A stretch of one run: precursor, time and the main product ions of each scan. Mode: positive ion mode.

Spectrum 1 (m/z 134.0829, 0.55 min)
(87.0790, 17)
(87.1005, 15)
(96.0813, 13)
(106.0813, 14)
(109.0723, 46)
(112.0795, 31)
(115.9659, 12)
(120.0670, 16)
(125.0477, 14)
(134.0850, 100)

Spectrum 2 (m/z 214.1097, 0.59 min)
(84.9557, 65)
(102.0475, 100)
(125.9864, 96)
(133.9911, 62)
(140.0519, 63)
(169.1153, 87)
(170.0751, 87)
(178.0950, 69)
(196.0718, 83)
(196.1026, 79)

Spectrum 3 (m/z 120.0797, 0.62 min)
(78.9819, 12)
(98.0766, 8)
(103.0499, 19)
(120.0789, 100)

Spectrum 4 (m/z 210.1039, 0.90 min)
(77.0585, 9)
(87.0418, 32)
(89.0579, 34)
(103.0370, 66)
(103.0738, 11)
(107.0678, 7)
(133.0836, 12)
(163.0966, 100)
(191.0920, 30)
(195.1226, 8)

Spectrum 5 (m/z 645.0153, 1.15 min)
(219.1042, 51)
(301.9666, 51)
(331.9570, 46)
(342.8936, 65)
(380.3238, 56)
(416.8489, 58)
(427.2154, 51)
(441.0052, 46)
(540.4041, 51)
(645.0224, 100)

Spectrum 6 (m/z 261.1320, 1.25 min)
(154.9986, 9)
(158.9714, 9)
(172.0835, 10)
(172.9939, 11)
(175.1326, 9)
(188.0613, 10)
(215.0802, 10)
(250.1653, 9)
(259.1232, 15)
(261.1313, 100)

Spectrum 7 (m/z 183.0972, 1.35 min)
(96.9682, 10)
(97.9664, 34)
(113.9626, 21)
(118.9444, 16)
(141.9575, 100)
(159.9650, 25)
(160.9964, 12)
(165.9729, 9)
(171.0365, 9)
(183.0963, 12)

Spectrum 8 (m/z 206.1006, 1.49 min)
(90.9764, 5)
(117.0601, 7)
(118.0660, 16)
(130.0845, 9)
(146.0590, 67)
(149.1296, 6)
(159.0886, 9)
(188.0697, 100)
(189.0791, 6)
(189.1412, 6)

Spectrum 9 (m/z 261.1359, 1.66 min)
(84.0427, 6)
(86.0992, 3)
(113.0700, 2)
(114.0529, 2)
(130.0523, 3)
(132.1002, 16)
(198.1107, 5)
(236.0974, 2)
(244.1165, 13)
(261.1327, 100)

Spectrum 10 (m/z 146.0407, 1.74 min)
(95.0244, 8)
(100.0259, 8)
(113.0340, 6)
(116.9700, 9)
(117.0363, 8)
(126.0434, 23)
(133.0322, 16)
(135.0499, 9)
(142.0258, 8)
(146.0409, 100)

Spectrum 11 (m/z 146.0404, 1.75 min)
(106.9974, 9)
(111.0118, 10)
(114.9724, 9)
(119.0037, 11)
(124.0120, 7)
(124.0339, 12)
(126.0419, 59)
(133.0352, 15)
(135.0476, 10)
(146.0419, 100)

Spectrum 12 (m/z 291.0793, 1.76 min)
(84.0418, 8)
(115.0051, 6)
(165.0551, 9)
(203.0617, 11)
(205.0183, 6)
(231.0905, 8)
(247.0865, 9)
(256.0546, 7)
(289.0868, 87)
(291.0821, 100)

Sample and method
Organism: Homo sapiens
MS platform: maXis
Preparation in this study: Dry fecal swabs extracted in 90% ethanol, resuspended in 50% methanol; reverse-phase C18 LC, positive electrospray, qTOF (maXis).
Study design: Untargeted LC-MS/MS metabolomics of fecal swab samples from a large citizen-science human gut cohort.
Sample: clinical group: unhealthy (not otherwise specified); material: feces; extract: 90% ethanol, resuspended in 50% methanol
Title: AmericanGut3K dataset
Repository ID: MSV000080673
